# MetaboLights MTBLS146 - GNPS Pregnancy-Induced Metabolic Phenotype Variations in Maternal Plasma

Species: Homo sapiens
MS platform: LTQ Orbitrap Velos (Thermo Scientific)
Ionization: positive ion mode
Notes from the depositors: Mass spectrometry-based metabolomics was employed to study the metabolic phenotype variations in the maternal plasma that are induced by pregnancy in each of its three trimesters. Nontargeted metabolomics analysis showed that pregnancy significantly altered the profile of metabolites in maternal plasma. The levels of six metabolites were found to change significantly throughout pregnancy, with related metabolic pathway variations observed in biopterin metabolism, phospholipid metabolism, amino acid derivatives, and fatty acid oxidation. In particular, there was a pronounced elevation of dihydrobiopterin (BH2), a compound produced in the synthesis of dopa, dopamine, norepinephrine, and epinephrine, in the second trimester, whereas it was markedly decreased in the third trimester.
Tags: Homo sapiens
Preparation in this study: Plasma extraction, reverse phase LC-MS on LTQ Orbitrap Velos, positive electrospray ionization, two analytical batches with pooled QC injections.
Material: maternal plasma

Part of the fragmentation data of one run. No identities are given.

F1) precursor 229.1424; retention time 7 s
211.1438(1.000), 197.1223(0.049), 193.1359(0.130), 183.0251(0.024), 147.0677(0.461), 129.1021(0.360)
101.1024(0.033), 83.1025(0.048)

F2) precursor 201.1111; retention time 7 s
183.1057(1.000), 173.0912(0.054), 169.0241(0.187), 165.1784(0.021), 157.0173(0.025), 153.2018(0.028)
147.1503(0.104), 129.0781(0.976), 111.0724(0.249)

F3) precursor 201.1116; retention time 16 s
183.1088(1.000), 172.9976(0.054), 169.0385(0.201), 165.1473(0.032), 156.9934(0.020), 155.0354(0.041)
153.1282(0.020), 147.0849(0.074), 129.0838(0.971), 111.0978(0.303)

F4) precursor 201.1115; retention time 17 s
183.1213(0.998), 173.0747(0.051), 169.0591(0.224), 165.1782(0.028), 157.0833(0.034), 155.1434(0.032)
147.1200(0.081), 129.0886(1.000), 111.1073(0.297), 101.1302(0.049)

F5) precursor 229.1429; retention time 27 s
211.1344(1.000), 197.0045(0.027), 193.1001(0.112), 147.0886(0.446), 129.1024(0.404), 111.1019(0.071)

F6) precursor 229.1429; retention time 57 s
211.1403(1.000), 197.0557(0.027), 193.1301(0.117), 147.0441(0.406), 141.0955(0.050), 129.1038(0.372)
111.0624(0.070)

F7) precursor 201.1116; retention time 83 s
183.0708(0.977), 173.0724(0.047), 169.0025(0.169), 165.0570(0.021), 155.0027(0.030), 153.1555(0.022)
147.0397(0.072), 129.0401(1.000), 111.0873(0.285), 101.1214(0.043)

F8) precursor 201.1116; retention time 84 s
183.0841(0.968), 173.0282(0.034), 169.0090(0.138), 165.1153(0.023), 155.0433(0.028), 147.0187(0.066)
129.0322(1.000), 111.0927(0.307), 101.1262(0.042)

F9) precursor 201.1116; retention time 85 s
183.0969(1.000), 173.0667(0.037), 170.9996(0.023), 168.9930(0.173), 165.1204(0.027), 157.0217(0.028)
155.0291(0.058), 147.0760(0.061), 129.0497(0.934), 111.0595(0.293)

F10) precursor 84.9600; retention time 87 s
69.0274(0.165), 67.0938(0.302), 57.0273(1.000), 55.1565(0.036)

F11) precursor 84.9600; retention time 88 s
73.0303(0.046), 69.0682(0.043), 59.0314(0.117), 57.0187(1.000), 56.0010(0.022), 55.0454(0.059)

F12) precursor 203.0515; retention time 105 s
185.1066(0.208), 143.0359(1.000), 113.0835(0.035), 83.0332(0.280), 80.9982(0.205)
